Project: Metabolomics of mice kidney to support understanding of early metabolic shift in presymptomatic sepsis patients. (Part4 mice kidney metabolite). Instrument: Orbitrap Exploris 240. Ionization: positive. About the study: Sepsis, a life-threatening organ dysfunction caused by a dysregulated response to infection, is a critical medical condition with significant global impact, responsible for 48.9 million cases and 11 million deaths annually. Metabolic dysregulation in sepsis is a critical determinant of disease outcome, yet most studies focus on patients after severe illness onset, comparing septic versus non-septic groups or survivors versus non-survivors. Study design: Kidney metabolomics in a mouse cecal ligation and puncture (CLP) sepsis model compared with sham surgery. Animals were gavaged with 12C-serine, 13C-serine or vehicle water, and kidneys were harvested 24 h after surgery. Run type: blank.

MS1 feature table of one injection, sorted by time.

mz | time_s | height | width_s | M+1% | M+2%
819.490 | 438 | 2.3e5 | 4 | - | -
776.095 | 438 | 2.2e5 | 3 | - | -
776.253 | 439 | 4.2e5 | 6 | - | -
819.378 | 439 | 3.1e5 | 5 | - | -
867.576 | 439 | 2.0e5 | 4 | - | -
137.096 | 439 | 1.9e5 | 19 | - | -
173.961 | 439 | 1.2e5 | 6 | - | -
173.117 | 439 | 4.0e5 | 7 | - | -
109.101 | 439 | 3.6e5 | 18 | - | -
154.123 | 439 | 3.1e5 | 3 | - | -
187.133 | 439 | 2.1e5 | 3 | - | -
822.315 | 439 | 1.6e5 | 5 | - | -
118.979 | 439 | 1.3e5 | 59 | - | -
213.112 | 441 | 2.0e5 | 3 | - | -
87.044 | 443 | 2.0e5 | 7 | - | -
165.127 | 443 | 4.8e5 | 3 | - | -
341.244 | 443 | 4.4e5 | 3 | - | -
85.065 | 443 | 3.8e5 | 4 | - | -
133.086 | 443 | 2.8e5 | 3 | - | -
199.180 | 443 | 2.7e5 | 21 | - | -
81.070 | 443 | 2.1e5 | 9 | - | -
322.915 | 443 | 1.8e5 | 25 | - | -
225.043 | 444 | 3.7e5 | 3 | - | -
857.748 | 444 | 2.1e5 | 9 | - | -
181.122 | 444 | 1.4e5 | 5 | - | -
187.133 | 445 | 3.2e5 | 3 | - | -
209.115 | 445 | 1.9e5 | 3 | - | -
226.141 | 446 | 1.9e5 | 5 | - | -
229.143 | 447 | 2.2e5 | 5 | - | -
88.968 | 447 | 1.9e5 | 46 | - | -
219.047 | 448 | 4.0e5 | 3 | - | -
167.107 | 449 | 4.2e5 | 17 | - | -
771.239 | 449 | 3.9e5 | 3 | - | -
293.196 | 451 | 4.3e5 | 3 | - | -
100.076 | 452 | 2.1e5 | 11 | - | -
211.133 | 453 | 2.0e5 | 50 | - | -
818.205 | 454 | 2.6e5 | 5 | - | -
83.085 | 455 | 4.2e5 | 4 | - | -
151.112 | 455 | 4.1e5 | 4 | - | -
315.134 | 455 | 3.7e5 | 3 | - | -
